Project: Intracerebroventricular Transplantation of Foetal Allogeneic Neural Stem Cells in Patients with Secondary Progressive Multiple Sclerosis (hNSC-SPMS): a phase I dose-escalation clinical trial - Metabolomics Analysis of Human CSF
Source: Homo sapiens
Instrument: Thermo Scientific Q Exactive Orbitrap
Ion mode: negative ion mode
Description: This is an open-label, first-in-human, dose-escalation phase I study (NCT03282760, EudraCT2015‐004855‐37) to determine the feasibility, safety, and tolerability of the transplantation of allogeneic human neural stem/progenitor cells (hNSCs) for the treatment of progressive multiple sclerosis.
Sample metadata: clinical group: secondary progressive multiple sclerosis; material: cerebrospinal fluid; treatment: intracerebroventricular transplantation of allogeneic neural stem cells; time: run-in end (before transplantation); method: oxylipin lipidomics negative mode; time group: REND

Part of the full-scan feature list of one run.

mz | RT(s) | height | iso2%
460.8472 | 338 | 1.1e5 | -
538.1320 | 338 | 1.1e5 | -
550.1312 | 339 | 1.2e5 | -
563.0424 | 339 | 4.9e4 | -
191.0190 | 339 | 4.1e4 | -
537.0777 | 339 | 7.8e4 | -
103.0385 | 339 | 4.3e4 | -
279.2330 | 340 | 2.2e5 | -
449.0442 | 340 | 1.7e5 | -
467.3742 | 340 | 1.6e5 | -
367.2643 | 340 | 1.0e5 | -
347.2203 | 340 | 5.9e4 | -
136.8905 | 340 | 5.8e4 | -
544.1529 | 340 | 5.2e4 | -
195.0142 | 340 | 4.1e4 | -
725.0866 | 340 | 1.3e5 | -
726.0876 | 340 | 1.3e5 | -
727.0851 | 341 | 1.4e5 | 49
581.0497 | 341 | 1.4e5 | 29
210.0660 | 341 | 1.1e5 | -
509.0101 | 341 | 1.0e5 | -
490.9977 | 341 | 9.1e4 | -
445.3327 | 341 | 5.2e4 | -
227.0217 | 341 | 5.0e4 | -
283.0859 | 341 | 4.4e4 | -
314.4895 | 341 | 3.0e4 | -
433.1030 | 341 | 2.9e5 | 22
699.1864 | 341 | 2.9e5 | 33
359.0839 | 341 | 2.7e5 | 15
315.0575 | 341 | 2.3e5 | -
300.0430 | 341 | 2.2e5 | -
312.4965 | 341 | 2.1e5 | -
164.8171 | 341 | 2.1e5 | -
707.0765 | 341 | 2.1e5 | 80
285.0650 | 341 | 1.6e5 | -
136.0467 | 341 | 1.4e5 | -
239.4452 | 341 | 1.3e5 | -
167.0192 | 341 | 1.2e5 | -
223.3756 | 341 | 1.1e5 | -
656.9124 | 341 | 9.0e4 | 45
